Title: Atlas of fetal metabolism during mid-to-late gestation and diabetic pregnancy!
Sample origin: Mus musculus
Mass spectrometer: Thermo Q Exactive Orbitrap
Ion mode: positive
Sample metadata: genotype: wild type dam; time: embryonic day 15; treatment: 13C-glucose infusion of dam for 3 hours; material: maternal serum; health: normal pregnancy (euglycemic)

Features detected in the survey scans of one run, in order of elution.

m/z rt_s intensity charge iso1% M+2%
233.098 771 1.6e4 - - -
156.102 771 1.3e4 - - -
283.038 771 1.3e4 - - -
309.093 771 1.0e4 - - -
332.053 771 8.7e3 - - -
191.127 771 6.9e3 - - -
189.164 774 4.0e4 - - -
189.107 774 3.7e4 - - -
189.201 774 3.2e4 - - -
158.915 774 2.2e4 - - -
189.123 774 1.6e4 - - -
180.897 774 1.1e4 - - -
90.092 774 1.1e4 - - -
172.108 774 1.0e4 - - -
401.246 774 8.7e3 - - -
198.112 774 6.6e3 - - -
212.012 778 4.2e4 - - -
146.980 778 1.6e4 - - -
174.112 778 1.6e4 - - -
215.163 778 1.0e4 - - -
185.117 778 8.0e3 - - -
357.972 778 7.4e3 - - -
235.117 778 7.0e3 - - -
189.205 781 2.9e4 - - -
295.972 781 1.1e4 - - -
184.133 781 9.3e3 - - -
191.110 781 7.8e3 - - -
390.963 781 7.6e3 - - -
175.055 785 6.3e4 - - -
175.060 785 3.2e4 - - -
227.211 785 1.2e4 - - -
434.037 785 9.6e3 - - -
173.081 785 8.5e3 - - -
202.143 785 7.6e3 - - -
136.075 785 7.6e3 - - -
165.113 785 6.9e3 - - -
302.916 788 8.6e3 - - -
395.918 788 6.9e3 - - -
391.959 792 2.4e4 - - -
148.060 792 9.2e3 - - -
402.874 792 8.5e3 - - -
218.138 792 6.8e3 - - -
422.867 792 6.4e3 - - -
322.909 795 2.4e4 - - -
175.135 795 1.7e4 - - -
244.932 795 1.6e4 - - -
189.113 795 7.9e3 - - -
330.072 795 6.9e3 - - -
380.893 798 9.8e3 - - -
212.117 798 9.6e3 - - -
212.052 798 9.6e3 - - -
147.125 798 7.3e3 - - -
147.088 798 7.1e3 - - -
113.071 798 7.0e3 - - -
399.890 798 7.0e3 - - -
246.921 798 6.4e3 - - -
166.097 798 5.7e3 - - -
147.101 802 8.4e3 - - -
244.117 802 6.7e3 - - -
396.915 805 2.4e4 - - -
198.112 805 6.2e3 - - -
212.015 809 2.9e4 - - -
147.067 809 2.2e4 - - -
318.938 809 1.9e4 - - -
201.112 809 6.0e3 - - -
400.886 813 2.4e4 - - -
176.961 813 1.2e4 - - -
149.059 813 6.0e3 - - -
147.120 813 5.2e3 - - -
212.081 816 1.1e4 - - -
212.074 816 1.1e4 - - -
387.010 816 1.0e4 - - -
212.111 816 8.1e3 - - -
186.112 816 7.8e3 - - -
321.913 816 6.7e3 - - -
207.124 816 6.0e3 - - -
150.076 816 5.5e3 - - -
257.932 820 2.0e5 - - -
262.887 820 6.8e4 - - -
274.958 820 6.5e4 - - -
279.914 820 3.6e4 - - -
284.869 820 3.5e4 - - -
417.864 820 1.5e4 - - -
136.042 820 1.2e4 - - -
439.846 820 1.2e4 - - -
300.843 820 8.1e3 - - -
325.896 820 8.0e3 - - -
278.861 820 7.2e3 - - -
226.097 820 5.3e3 - - -
169.086 820 4.9e3 - - -
211.064 820 4.5e3 - - -
315.079 823 1.5e5 1 11 -
76.040 823 4.8e4 - - -
434.891 823 3.1e4 - - -
147.076 823 2.3e4 - - -
217.022 823 1.2e4 - - -
408.992 823 1.2e4 - - -
306.851 823 9.7e3 - - -
315.157 826 2.5e4 - - -
212.138 826 8.8e3 - - -
